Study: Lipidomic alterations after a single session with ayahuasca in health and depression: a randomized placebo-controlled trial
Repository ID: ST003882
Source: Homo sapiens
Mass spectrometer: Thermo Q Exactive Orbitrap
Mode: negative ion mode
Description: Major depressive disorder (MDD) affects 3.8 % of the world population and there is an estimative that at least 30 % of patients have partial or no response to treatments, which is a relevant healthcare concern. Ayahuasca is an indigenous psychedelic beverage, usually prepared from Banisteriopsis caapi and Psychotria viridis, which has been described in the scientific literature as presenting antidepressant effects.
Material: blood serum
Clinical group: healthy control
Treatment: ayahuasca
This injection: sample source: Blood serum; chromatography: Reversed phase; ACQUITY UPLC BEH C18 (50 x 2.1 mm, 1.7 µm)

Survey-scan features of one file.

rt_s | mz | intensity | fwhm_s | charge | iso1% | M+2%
816 | 411.1786 | 2.2e5 | 7 | - | - | -
816 | 475.2549 | 2.1e5 | 12 | - | - | -
817 | 531.3172 | 3.0e5 | 10 | - | - | -
817 | 331.1762 | 2.2e5 | 11 | - | - | -
817 | 333.1554 | 2.2e5 | 20 | - | - | -
817 | 433.2440 | 2.0e5 | 14 | - | - | -
817 | 216.9804 | 1.7e5 | 9 | - | - | -
818 | 391.1976 | 2.2e5 | 12 | - | - | -
818 | 509.2523 | 1.8e5 | 7 | - | - | -
818 | 496.2397 | 1.6e5 | 4 | - | - | -
818 | 757.9977 | 1.5e5 | 6 | - | - | -
818 | 431.2655 | 1.5e5 | 4 | - | - | -
818 | 269.1394 | 1.1e5 | 5 | - | - | -
819 | 473.2757 | 3.8e5 | 15 | - | - | -
819 | 594.3131 | 2.9e5 | 10 | - | - | -
819 | 478.2291 | 2.6e5 | 7 | - | - | -
819 | 433.2078 | 2.6e5 | 11 | - | - | -
819 | 429.2126 | 2.5e5 | 12 | - | - | -
819 | 173.0453 | 2.0e5 | 11 | - | - | -
819 | 217.0220 | 1.9e5 | 13 | - | - | -
819 | 237.9926 | 1.7e5 | 10 | - | - | -
819 | 447.2602 | 1.6e5 | 6 | - | - | -
819 | 461.2753 | 1.5e5 | 9 | - | - | -
819 | 438.1980 | 1.3e5 | 7 | - | - | -
819 | 136.8630 | 4.9e5 | 11 | - | - | -
819 | 127.9965 | 2.4e5 | 18 | - | - | -
819 | 361.1867 | 1.6e5 | 7 | - | - | -
819 | 218.0425 | 1.4e5 | 5 | - | - | -
819 | 385.2230 | 1.3e5 | 7 | - | - | -
820 | 127.8972 | 2.1e5 | 8 | - | - | -
820 | 231.9786 | 1.5e5 | 10 | - | - | -
820 | 275.0264 | 1.4e5 | 5 | - | - | -
820 | 860.9918 | 1.1e5 | 8 | - | - | -
821 | 141.0112 | 3.5e5 | 10 | - | - | -
821 | 622.0046 | 2.2e5 | 6 | - | - | -
821 | 461.2396 | 1.6e5 | 4 | - | - | -
821 | 313.1292 | 1.2e5 | 7 | - | - | -
821 | 213.1134 | 1.2e5 | 13 | - | - | -
821 | 188.0103 | 1.2e5 | 9 | - | - | -
821 | 117.0557 | 1.9e5 | 16 | - | - | -
821 | 514.9537 | 1.8e5 | 4 | - | - | -
821 | 627.0177 | 1.6e5 | 5 | - | - | -
821 | 168.9993 | 1.2e5 | 12 | - | - | -
821 | 385.0018 | 9.8e4 | 7 | - | - | -
822 | 204.9933 | 1.9e5 | 4 | - | - | -
822 | 141.0623 | 1.4e5 | 13 | - | - | -
823 | 202.9968 | 3.3e5 | 13 | - | - | -
823 | 224.0231 | 1.5e5 | 7 | - | - | -
823 | 141.0248 | 1.5e5 | 10 | - | - | -
823 | 299.1863 | 1.0e5 | 12 | - | - | -
824 | 247.0135 | 2.5e5 | 7 | - | - | -
824 | 171.0274 | 2.0e5 | 7 | - | - | -
824 | 231.0357 | 1.4e5 | 7 | - | - | -
824 | 213.0156 | 1.3e5 | 11 | - | - | -
824 | 122.0247 | 1.0e5 | 11 | - | - | -
824 | 200.9498 | 9.1e4 | 4 | - | - | -
825 | 125.9000 | 3.1e5 | 9 | - | - | -
825 | 174.0018 | 2.9e5 | 7 | - | - | -
825 | 230.0279 | 1.0e5 | 8 | - | - | -
826 | 352.9172 | 4.8e5 | 6 | - | - | -
826 | 434.9197 | 4.4e5 | 4 | - | - | -
826 | 358.9343 | 4.2e5 | 6 | - | - | -
826 | 117.0194 | 4.1e5 | 7 | - | - | -
826 | 282.9481 | 2.3e5 | 5 | - | - | -
826 | 516.9220 | 2.1e5 | 4 | - | - | -
826 | 178.9506 | 1.9e5 | 4 | - | - | -
826 | 592.9099 | 1.9e5 | 3 | - | - | -
826 | 260.9535 | 1.6e5 | 5 | - | - | -
826 | 225.1494 | 1.0e5 | 10 | - | - | -
826 | 292.9050 | 9.3e4 | 4 | - | - | -
827 | 178.9631 | 3.6e5 | 7 | - | - | -
827 | 598.9264 | 1.4e5 | 5 | - | - | -
827 | 229.1442 | 1.2e5 | 16 | - | - | -
827 | 336.8590 | 1.2e5 | 4 | - | - | -
827 | 314.8773 | 1.1e5 | 3 | - | - | -
827 | 216.9093 | 1.1e5 | 4 | - | - | -
827 | 271.1915 | 1.1e5 | 13 | - | - | -
828 | 147.9629 | 1.6e5 | 10 | - | - | -
828 | 225.7959 | 1.6e5 | 8 | - | - | -
828 | 311.2589 | 1.1e5 | 7 | - | - | -
828 | 213.0768 | 9.0e4 | 8 | - | - | -
829 | 223.7981 | 2.9e5 | 7 | - | - | -
829 | 361.1867 | 1.1e5 | 10 | - | - | -
829 | 140.9730 | 1.0e5 | 7 | - | - | -
829 | 842.5893 | 9.6e4 | 7 | - | - | -
830 | 214.8327 | 9.7e4 | 11 | - | - | -
830 | 148.9700 | 2.1e5 | 19 | - | - | -
830 | 311.2954 | 8.0e4 | 8 | - | - | -
831 | 165.0407 | 1.0e5 | 8 | - | - | -
831 | 241.0384 | 8.2e4 | 7 | - | - | -
833 | 285.2709 | 8.1e4 | 5 | - | - | -
834 | 160.9114 | 8.2e4 | 9 | - | - | -
834 | 277.1295 | 8.1e4 | 5 | - | - | -
